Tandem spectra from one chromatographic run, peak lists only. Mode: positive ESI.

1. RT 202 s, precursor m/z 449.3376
strong (>30%): 59.0630 449.3368
weak (<5%): 150.0606 367.2704 386.3474 431.3638 432.3397

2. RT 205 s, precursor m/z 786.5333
strong (>30%): 184.0744 769.5109 786.5284
medium (5-30%): 256.2994 683.4401
weak (<5%): 257.1671 311.2923 750.3360 768.5311 783.1378

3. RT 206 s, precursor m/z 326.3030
strong (>30%): 326.3044
medium (5-30%): 88.1136 208.1696 309.2267
weak (<5%): 102.0565 155.0676 175.1317 197.1138 209.1739 239.1502 284.2021 285.2993 291.1823 308.2539 309.1608 309.1988 309.2705 309.2817

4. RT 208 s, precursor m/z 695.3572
strong (>30%): 580.5335 695.3629
medium (5-30%): 677.4580
weak (<5%): 59.0642 175.1400 633.1761 633.2543 635.1328 635.1790 635.1980 635.2947 635.4601 677.4081 678.3406 678.4388

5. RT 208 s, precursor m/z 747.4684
strong (>30%): 506.1918 562.2564 618.3146 674.3799 747.4698
medium (5-30%): 177.0935 276.0970 400.1459 438.1981 456.2144 600.3189 730.4390
weak (<5%): 178.0914 506.1665 544.2540 614.1768 623.1898 687.2981

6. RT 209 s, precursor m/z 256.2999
strong (>30%): 256.2995
medium (5-30%): 163.0744 239.1400
weak (<5%): 57.0746 71.0869 84.0820 85.0412 89.0632 102.0927 105.0342 113.9490 127.0858 133.0853 154.9757 173.1274 197.0904 214.1529 215.0291

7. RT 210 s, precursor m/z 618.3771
strong (>30%): 618.3761
medium (5-30%): 88.1132 559.1672
weak (<5%): 88.0761 119.0872 133.0686 397.2042 500.1626 531.2628 531.2788 545.1558 558.1639 600.1536 601.4509

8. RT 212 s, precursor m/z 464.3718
strong (>30%): 74.0983 165.0908 464.3731
medium (5-30%): 429.0906 429.3714
weak (<5%): 57.0706 88.1132 137.1012 171.1326 205.1278 341.0111 343.0166 391.2727 404.3569 446.3628 447.1002 447.1282 447.3329

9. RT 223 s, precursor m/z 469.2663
strong (>30%): 469.2718
medium (5-30%): 284.1818
weak (<5%): 59.0619 88.1159 89.0645 283.1764 336.9606 387.3292 452.3759

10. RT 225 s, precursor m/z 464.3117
strong (>30%): 74.0980 423.3229 447.2862 464.3104
medium (5-30%): 88.1138 165.0909 171.1391 181.0261 429.3746 447.1187
weak (<5%): 149.0284 268.1942 341.0204 343.0115 431.0804 446.3580 446.3915 447.3770

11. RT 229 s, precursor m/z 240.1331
strong (>30%): 127.0861 240.1356
medium (5-30%): 84.0865 85.0418 149.0292 158.0125 180.9762 195.1216 223.1030 223.1197 223.1631
weak (<5%): 88.1132 138.0675 139.0161 157.0970 177.0527 181.0930 198.1254

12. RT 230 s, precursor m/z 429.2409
strong (>30%): 429.2394
medium (5-30%): 412.3419
weak (<5%): 59.0610 88.1085 88.1178 100.1133 128.9620 165.0878 310.8857 383.3430

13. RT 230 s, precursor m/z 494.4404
strong (>30%): 322.3477 340.3544 476.3542 477.4124
medium (5-30%): 102.1312 103.1319 285.2778 420.3156 434.2719 435.1631 477.2397
weak (<5%): 57.0759 155.0085 227.2353 365.1702 420.3397 459.3634 476.3257

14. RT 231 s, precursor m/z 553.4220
strong (>30%): 553.4221
medium (5-30%): 59.0646

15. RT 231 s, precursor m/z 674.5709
strong (>30%): 284.2938
medium (5-30%): 552.8206 614.1727 614.1979 616.1540 638.3995 657.4328 674.5762
weak (<5%): 616.1776

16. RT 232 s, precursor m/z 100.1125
strong (>30%): 55.0579 83.0866 100.1137
medium (5-30%): 53.0445
weak (<5%): 53.0386 59.0647 72.0434

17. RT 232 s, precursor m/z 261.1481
strong (>30%): 98.9755 140.0027 158.9954 159.9969 160.0367 261.1477
medium (5-30%): 88.1141 99.9762 107.0859 114.0644 141.0107 142.0887 159.0352 159.9122 160.0062 180.9720 200.0215 201.0247

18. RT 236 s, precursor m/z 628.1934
strong (>30%): 355.0691 371.1032 628.1978
medium (5-30%): 207.0323 223.0614 266.9993 281.0483 297.0815 341.0167 429.0874 445.1201 593.1613 611.1686 611.2814 611.3185
weak (<5%): 171.0796 241.0746 517.2620

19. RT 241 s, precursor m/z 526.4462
strong (>30%): 88.1127 526.4424
medium (5-30%): 133.0856 341.1823 473.4359 491.4194 491.4555 509.4033
weak (<5%): 89.0612 147.0658 177.1147 191.0910 221.1393 295.1696 327.2054 406.2396 413.2715 509.4627

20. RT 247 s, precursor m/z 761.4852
strong (>30%): 219.1739 761.4834
medium (5-30%): 744.4554
weak (<5%): 179.1058 184.0728 614.1767 632.3286 688.3963

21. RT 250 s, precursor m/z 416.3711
strong (>30%): 88.1129 399.2497 399.3191 416.3704
medium (5-30%): 59.0628 129.0517 129.0620 135.0780 273.1946 299.1562 299.1720 328.0574 343.2195 381.3335 399.1828 399.2011 399.3418
weak (<5%): 199.0769

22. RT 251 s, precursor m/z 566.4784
strong (>30%): 369.3518 566.4763
medium (5-30%): 88.1122 548.3728
weak (<5%): 109.0990 145.0441 147.1227 219.2113 229.1905 243.2013 257.2251 259.2406 284.1966 415.2802 428.2965 506.3391 548.4726

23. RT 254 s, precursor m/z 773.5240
strong (>30%): 773.5195
medium (5-30%): 700.3207 756.3843
weak (<5%): 184.0723 185.0741 219.1737 283.1708 383.3237 524.2028 579.2585 580.2629 614.1730 614.4825 644.2584 699.3172 711.4187 713.3701 755.5328

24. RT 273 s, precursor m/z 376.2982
strong (>30%): 376.2965
medium (5-30%): 74.1007 88.1095 102.1307 119.0809 341.2713 341.3005 341.3101 341.3181 356.2595 358.2282
weak (<5%): 256.9637 347.2422

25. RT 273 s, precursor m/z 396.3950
strong (>30%): 59.0624 396.3923
medium (5-30%): 379.3254 379.3620
weak (<5%): 97.0686

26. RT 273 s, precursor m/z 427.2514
strong (>30%): 427.2516
medium (5-30%): 164.9847 179.0010 247.0574
weak (<5%): 88.1139 88.1216 101.1077 165.0894 180.9822 194.9918 194.9975 247.0701 260.8870 329.1391 340.2184 409.3447 410.4121

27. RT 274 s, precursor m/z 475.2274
strong (>30%): 419.1634 475.2251
medium (5-30%): 147.0213 363.1001 417.1577 418.1606
weak (<5%): 147.1182 148.0227 230.0087 305.0329 306.0387 335.1724 361.0983 362.0977

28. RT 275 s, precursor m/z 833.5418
strong (>30%): 417.1559 833.5327
medium (5-30%): 219.1741 486.2274 592.2757 648.3223 704.3572 704.3911 760.4713 770.4992 770.5220 815.5652
weak (<5%): 163.1096 334.1672 491.4615 760.4118 771.4413 773.3785

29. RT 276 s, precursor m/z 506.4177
strong (>30%): 88.1137 506.4225
medium (5-30%): 377.0884 433.1383 433.1613 489.2174
weak (<5%): 88.0757 171.1336 227.2013 321.0241

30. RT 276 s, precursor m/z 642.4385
strong (>30%): 505.3538 625.3202 625.4090 642.4344
medium (5-30%): 119.0870 239.2382 385.2944 487.3444 512.1954 513.1976 568.2595 569.2590
weak (<5%): 105.0707 455.1233 456.1165 491.3388 511.1940 624.3154

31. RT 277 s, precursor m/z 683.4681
strong (>30%): 623.3160
medium (5-30%): 510.1884 511.1925 566.2561 567.2521 622.3138 683.4603
weak (<5%): 59.0640 223.0503 280.1200 335.1743 336.1818 509.1936 565.2514 621.3217 624.3201 643.2974

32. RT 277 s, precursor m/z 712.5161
strong (>30%): 88.1132 621.2897 694.3721 712.5145
medium (5-30%): 89.1202 509.1727 621.3207 623.3271 623.3459 643.2787 643.2998 644.2994 694.3508
weak (<5%): 89.1088 597.4850

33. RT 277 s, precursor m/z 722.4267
strong (>30%): 621.3094 722.4247
medium (5-30%): 102.1291
weak (<5%): 101.1096 433.1519 453.1206 509.1856 565.2454

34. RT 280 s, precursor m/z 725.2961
strong (>30%): 643.2910 725.2922
medium (5-30%): 624.3175 684.2335
weak (<5%): 102.1290 622.3135 623.3156

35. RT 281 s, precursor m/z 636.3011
strong (>30%): 621.3138
medium (5-30%): 509.1973 563.2424 565.2372 619.2862 621.2838
weak (<5%): 335.1836

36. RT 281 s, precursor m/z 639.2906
strong (>30%): 566.2488 622.3107
medium (5-30%): 223.0516 271.2060 272.2094 279.1147 280.1181 335.1776 336.1808 453.1217 454.1255 509.1836 510.1868 565.2469 621.3093
weak (<5%): 224.0554 623.9490 624.3214

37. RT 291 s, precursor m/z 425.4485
strong (>30%): 88.1143 239.1504 240.1521 338.3402 408.3449 425.4425
medium (5-30%): 59.0644 89.0610 133.0849 155.0366 299.1819 324.1855 326.2910 407.3312 407.3694 407.4224 408.2904 408.3983

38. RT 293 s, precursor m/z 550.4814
strong (>30%): 88.1131 550.4796
medium (5-30%): 132.1402 532.4052
weak (<5%): 165.0896 312.3225 318.1066 396.4211 399.3209 429.3687 429.3811 490.1924 490.2484 507.3833 509.3158 515.3679 515.4384 533.4139

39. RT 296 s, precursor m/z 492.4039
strong (>30%): 102.1287 363.1698 419.2306 475.2984 492.4063
medium (5-30%): 60.0888 74.1003 100.1095 101.1121 251.0510 307.1058
weak (<5%): 59.0640 88.1117 149.0225 325.2313 391.2690 432.2844 457.4053

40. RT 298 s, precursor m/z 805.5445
strong (>30%): 770.5081 788.5242 805.5405
medium (5-30%): 184.0725 219.1722 352.1937 413.2697 414.2700 570.3458 620.5345 732.4703 770.5420 788.4949
weak (<5%): 343.1793 415.2555 496.2618 732.4207 769.4711

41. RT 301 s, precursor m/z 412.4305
strong (>30%): 59.0632 88.1141 100.1135 363.3249 395.3399 395.3845 412.4256
medium (5-30%): 100.1364 109.1013 308.2493 325.2813 349.3508 359.3820 395.3601 395.3979

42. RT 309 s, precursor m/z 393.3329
strong (>30%): 393.3319
medium (5-30%): 149.0233 150.0282 151.0270 281.1721
weak (<5%): 57.0712 59.0879 71.0857 72.0915 100.1152 113.1334 114.1354 151.1500 167.0342 168.0385 169.0386 280.1696 375.3240

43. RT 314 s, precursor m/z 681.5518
strong (>30%): 681.5516
medium (5-30%): 498.4854 622.4741
weak (<5%): 59.0649 468.4724 474.4650 492.4698 621.3124 621.3431 679.3728

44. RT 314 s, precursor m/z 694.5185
strong (>30%): 579.5341 694.5143
medium (5-30%): 474.4627 492.4778 664.9768
weak (<5%): 74.0991 252.2312 280.2695 407.2540 419.2420 448.7812 474.4924 475.4815 493.4839 621.3383 624.3970 654.4029

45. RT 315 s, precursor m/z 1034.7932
strong (>30%): 697.5264 1034.7892
medium (5-30%): 638.4507 643.2819 644.3357 698.5286
weak (<5%): 414.2695 514.4560 514.4757 643.3037 643.3409 695.2988 822.4971

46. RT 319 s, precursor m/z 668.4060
strong (>30%): 595.3190 651.3810 668.4070
medium (5-30%): 159.0803 215.1413 231.0784 253.1226 539.2559 623.3528 627.3575
weak (<5%): 163.1118 271.2083 308.1946 309.1837 361.2757 483.1999 527.4421

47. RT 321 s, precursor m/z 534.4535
strong (>30%): 88.1122 493.2094 534.4471
medium (5-30%): 88.0769 88.1216 439.1256 493.2241 517.3455
weak (<5%): 144.1124 151.0956 517.3792

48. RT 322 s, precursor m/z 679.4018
strong (>30%): 184.0726
medium (5-30%): 59.0637 185.0768 619.1688 621.3519
weak (<5%): 618.1770 677.3271

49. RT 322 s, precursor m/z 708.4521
strong (>30%): 88.1132 525.5032 621.3427 649.5011
medium (5-30%): 495.4911 500.4707 501.4785 524.4888 524.5117 593.5186 621.3654 648.4763 691.3363
weak (<5%): 259.2076 494.5004 691.4763

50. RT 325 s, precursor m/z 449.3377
strong (>30%): 59.0630 449.3429
medium (5-30%): 431.3789
weak (<5%): 150.0253 163.1080 165.0903 166.0956 167.0956 206.1305 350.3424 419.2502 429.3783

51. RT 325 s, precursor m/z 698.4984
strong (>30%): 515.4628 639.4527 653.4439
medium (5-30%): 119.0883 413.3286 521.1560 533.3530 594.1700 638.1666 638.4417 638.4660 653.4802 663.5163
weak (<5%): 251.1727

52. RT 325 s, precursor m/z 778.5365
strong (>30%): 778.5327
medium (5-30%): 184.0733
weak (<5%): 267.0000 281.0529 283.0499 341.0158 355.0661 357.0724 372.1018 373.1010 431.0851 445.1251 447.1176 616.1757 719.4646 723.5535 743.1666 743.1942

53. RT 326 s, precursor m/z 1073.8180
strong (>30%): 723.5446 1073.8176
medium (5-30%): 664.4647 724.5455
weak (<5%): 540.4691 616.1850 627.4185 700.5035 1013.4860 1052.9890

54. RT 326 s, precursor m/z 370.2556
strong (>30%): 361.2528 370.2561
medium (5-30%): 55.0593 88.1116 100.1084 162.9455 222.0179 262.2500 335.3339 353.2516 353.3400
weak (<5%): 69.0723 173.1301 207.2119 262.2605 335.2565 335.2893 353.3488

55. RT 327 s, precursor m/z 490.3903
strong (>30%): 100.1131 165.0908 490.3975
medium (5-30%): 429.3734
weak (<5%): 55.0591 59.0629 83.0868 137.0965 149.0204 167.0243 179.1043 205.1278 391.2862 427.3912 430.4006 455.3710 472.3569 473.3996

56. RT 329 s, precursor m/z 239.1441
strong (>30%): 239.1407
medium (5-30%): 84.0839 98.9775 105.0331 110.0286 155.0469 163.0748 169.0972 197.0866 197.1015
weak (<5%): 85.0377 127.0516 127.0564 133.0946 154.0865 170.0784 170.0860 197.1404

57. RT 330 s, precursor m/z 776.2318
strong (>30%): 355.0699 371.1034 776.2346
medium (5-30%): 184.0740 223.0650 281.0509 297.0834 341.0145 389.1069 429.0907 445.1184 503.1052 593.4489 616.1868 617.1869 717.4498 741.1880 741.2197

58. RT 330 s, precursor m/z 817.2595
strong (>30%): 179.1069 219.1749 800.5258 817.2588
medium (5-30%): 59.0630 470.2372 526.2936 564.3550 582.3463 632.3421 688.3869 699.5428 723.5355 744.4294 744.4724 757.5251 800.5574 800.5851

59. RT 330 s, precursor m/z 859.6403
strong (>30%): 413.2672
medium (5-30%): 469.3248 469.3662 799.4459 799.5154 800.4958
weak (<5%): 59.0636 74.0982 219.1772 694.4099 699.5366 797.4080 797.4738 799.5445 800.5497 806.5111 842.5878

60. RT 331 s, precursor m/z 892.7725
strong (>30%): 615.5255
medium (5-30%): 613.5178 614.5242 875.5522
weak (<5%): 327.2901 328.2910 329.2955 429.3755 807.5031

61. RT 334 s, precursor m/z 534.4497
strong (>30%): 88.1136 534.4572
medium (5-30%): 88.0785 427.1013 439.1241 439.1522 499.4019
weak (<5%): 365.3121 419.2350

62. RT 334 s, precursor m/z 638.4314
strong (>30%): 621.3104 638.4324
medium (5-30%): 88.1134 509.1849 565.2448
weak (<5%): 223.0535 279.1180 335.1790 453.1212

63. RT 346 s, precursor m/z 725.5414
strong (>30%): 725.5370
medium (5-30%): 297.1663 429.3733 542.4884 666.4802
weak (<5%): 59.0628 295.1506 335.1263 520.5085

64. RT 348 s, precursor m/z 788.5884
strong (>30%): 730.5374 788.5969
medium (5-30%): 184.0732 603.5347
weak (<5%): 647.5098

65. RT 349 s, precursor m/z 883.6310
strong (>30%): 606.5444 883.6282
medium (5-30%): 100.1117 604.5355 605.5419 866.5722
weak (<5%): 184.0731 262.0486 263.0587 603.4987 603.5474 782.5479 825.5562 880.8082

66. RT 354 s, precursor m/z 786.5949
strong (>30%): 726.5582 786.5919
medium (5-30%): 184.0729 667.4849
weak (<5%): 527.3383 542.4960 543.4889 601.5204 645.5356 666.4869 703.5646 703.5840 727.4989 734.0378 734.5373

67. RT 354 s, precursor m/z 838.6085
strong (>30%): 780.5532
medium (5-30%): 184.0734 653.5436 838.6003
weak (<5%): 651.5363 652.5381

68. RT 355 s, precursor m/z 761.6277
strong (>30%): 703.5742
medium (5-30%): 184.0733 761.6262

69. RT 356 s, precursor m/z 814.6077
strong (>30%): 629.5410 756.5541
medium (5-30%): 184.0739 628.5392
weak (<5%): 627.5340

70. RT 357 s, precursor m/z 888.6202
strong (>30%): 830.5713
medium (5-30%): 184.0742 888.6224
weak (<5%): 703.5750 828.5446

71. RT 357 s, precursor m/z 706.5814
strong (>30%): 706.5816
medium (5-30%): 184.0732 185.0764 186.0775
weak (<5%): 124.9997 187.0804 688.5754

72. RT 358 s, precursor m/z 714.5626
strong (>30%): 184.0724 573.4852 703.5733
medium (5-30%): 542.4869 666.4822 704.5787 714.5587
weak (<5%): 543.5005 563.3934 667.4801 685.5707

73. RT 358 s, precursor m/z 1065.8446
strong (>30%): 703.5689 725.5565 1065.8485
medium (5-30%): 184.0738 666.4809 704.5799 726.5635

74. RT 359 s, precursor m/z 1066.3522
strong (>30%): 703.5751 704.5774 725.5549 1066.3464
medium (5-30%): 184.0728 666.4794 667.4834 726.5641
weak (<5%): 542.4871 705.5756

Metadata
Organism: Homo sapiens
Method: positive mode
Clinical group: Sudden Infant Death Syndrome
Material: postmortem serum
Dataset: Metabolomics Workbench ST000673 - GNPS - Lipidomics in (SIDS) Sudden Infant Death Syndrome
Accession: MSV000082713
